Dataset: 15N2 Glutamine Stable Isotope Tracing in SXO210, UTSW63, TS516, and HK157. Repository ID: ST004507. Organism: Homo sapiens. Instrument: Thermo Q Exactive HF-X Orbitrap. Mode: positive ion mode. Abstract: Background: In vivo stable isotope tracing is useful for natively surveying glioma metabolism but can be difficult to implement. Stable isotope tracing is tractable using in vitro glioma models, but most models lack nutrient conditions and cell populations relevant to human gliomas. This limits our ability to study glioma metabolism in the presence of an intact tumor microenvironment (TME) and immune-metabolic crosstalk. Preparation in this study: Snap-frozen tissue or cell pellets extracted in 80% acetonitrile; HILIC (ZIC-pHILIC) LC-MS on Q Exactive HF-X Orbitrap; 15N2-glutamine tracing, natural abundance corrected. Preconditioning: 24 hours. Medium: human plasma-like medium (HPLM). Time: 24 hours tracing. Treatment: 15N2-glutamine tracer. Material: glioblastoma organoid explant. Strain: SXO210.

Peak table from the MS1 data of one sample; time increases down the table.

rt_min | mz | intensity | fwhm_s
8.10 | 225.042 | 5.3e4 | 14
8.12 | 110.071 | 4.5e5 | 7
8.12 | 101.060 | 1.5e5 | 7
8.12 | 322.908 | 1.0e5 | 8
8.12 | 118.050 | 9.8e4 | 7
8.12 | 162.076 | 8.5e4 | 9
8.13 | 154.044 | 1.0e5 | 18
8.13 | 72.056 | 9.7e4 | 14
8.13 | 155.042 | 9.3e4 | 10
8.13 | 117.066 | 7.8e4 | 11
8.13 | 134.057 | 6.3e4 | 9
8.13 | 166.086 | 6.1e4 | 11
8.13 | 266.123 | 5.4e4 | 10
8.15 | 210.997 | 4.5e5 | 14
8.15 | 78.956 | 1.8e5 | 13
8.15 | 101.034 | 1.7e5 | 11
8.15 | 113.107 | 8.6e4 | 17
8.15 | 200.058 | 7.9e4 | 8
8.15 | 82.052 | 6.3e4 | 10
8.15 | 365.207 | 6.1e4 | 8
8.15 | 77.036 | 5.6e4 | 6
8.15 | 452.320 | 4.6e4 | 8
8.15 | 157.133 | 3.8e4 | 9
8.17 | 119.058 | 5.4e5 | 7
8.17 | 100.050 | 2.0e5 | 6
8.17 | 212.088 | 1.6e5 | 7
8.17 | 92.070 | 1.4e5 | 13
8.17 | 189.097 | 1.2e5 | 7
8.17 | 130.086 | 8.7e4 | 27
8.17 | 144.065 | 8.5e4 | 10
8.17 | 213.123 | 7.8e4 | 8
8.17 | 84.081 | 7.5e4 | 11
8.17 | 139.050 | 5.0e4 | 9
8.17 | 360.149 | 4.5e4 | 6
8.17 | 72.499 | 3.8e4 | 7
8.19 | 329.147 | 1.2e5 | 9
8.19 | 116.107 | 9.7e4 | 13
8.19 | 160.901 | 8.2e4 | 11
8.19 | 473.119 | 6.2e4 | 7
8.19 | 354.284 | 5.2e4 | 13
8.19 | 165.113 | 3.9e4 | 6
8.21 | 74.096 | 9.8e5 | 29
8.21 | 347.093 | 1.6e5 | 9
8.21 | 122.106 | 8.8e4 | 19
8.21 | 363.999 | 6.6e4 | 7
8.23 | 238.044 | 8.7e5 | 7
8.23 | 263.073 | 3.2e5 | 11
8.23 | 198.052 | 1.4e5 | 10
8.23 | 150.013 | 1.3e5 | 7
8.23 | 128.953 | 1.0e5 | 13
8.23 | 373.097 | 7.2e4 | 17
8.23 | 117.102 | 6.9e4 | 11
8.23 | 242.945 | 6.8e4 | 10
8.23 | 115.095 | 4.5e4 | 6
8.25 | 110.071 | 1.4e6 | 23
8.25 | 112.087 | 1.3e6 | 25
8.25 | 260.026 | 2.3e5 | 9
8.25 | 254.018 | 2.0e5 | 7
8.25 | 276.000 | 1.5e5 | 8
8.25 | 320.035 | 1.0e5 | 6
8.25 | 233.914 | 8.2e4 | 15
8.25 | 81.070 | 8.0e4 | 14
8.25 | 125.107 | 6.4e4 | 16
8.27 | 181.028 | 8.9e5 | 40
8.27 | 194.102 | 4.0e5 | 17
8.27 | 88.039 | 3.2e5 | 9
8.27 | 176.091 | 3.0e5 | 9
8.27 | 402.142 | 2.6e5 | 14
8.27 | 81.045 | 1.5e5 | 107
8.27 | 251.069 | 1.4e5 | 6
8.27 | 168.068 | 1.2e5 | 13
8.27 | 195.002 | 1.1e5 | 7
8.27 | 187.107 | 1.0e5 | 11
8.27 | 383.216 | 8.1e4 | 10
8.27 | 492.239 | 7.2e4 | 8
8.27 | 158.153 | 4.9e4 | 7
8.29 | 186.077 | 5.6e5 | 5
8.29 | 348.069 | 5.3e5 | 8
8.29 | 207.058 | 1.2e5 | 15
8.31 | 184.068 | 1.2e6 | 6
8.31 | 184.065 | 5.1e5 | 7
8.31 | 98.984 | 4.8e5 | 10
8.31 | 184.063 | 3.1e5 | 7
8.31 | 284.031 | 2.4e5 | 11
8.31 | 666.129 | 1.6e5 | 9
8.31 | 297.081 | 1.6e5 | 7
8.31 | 347.155 | 1.4e5 | 10
8.33 | 86.096 | 1.4e6 | 10
8.33 | 125.000 | 1.1e6 | 8
8.33 | 198.084 | 5.3e5 | 13
8.33 | 395.159 | 4.8e5 | 10
8.33 | 263.049 | 2.8e5 | 8
8.33 | 389.120 | 1.7e5 | 5
8.33 | 70.066 | 1.1e5 | 8
8.33 | 183.417 | 1.1e5 | 7
8.33 | 155.081 | 6.3e4 | 13
8.34 | 367.138 | 1.3e6 | 6
8.34 | 222.028 | 9.5e5 | 11
8.34 | 340.027 | 7.6e5 | 11
8.34 | 491.155 | 2.6e5 | 9
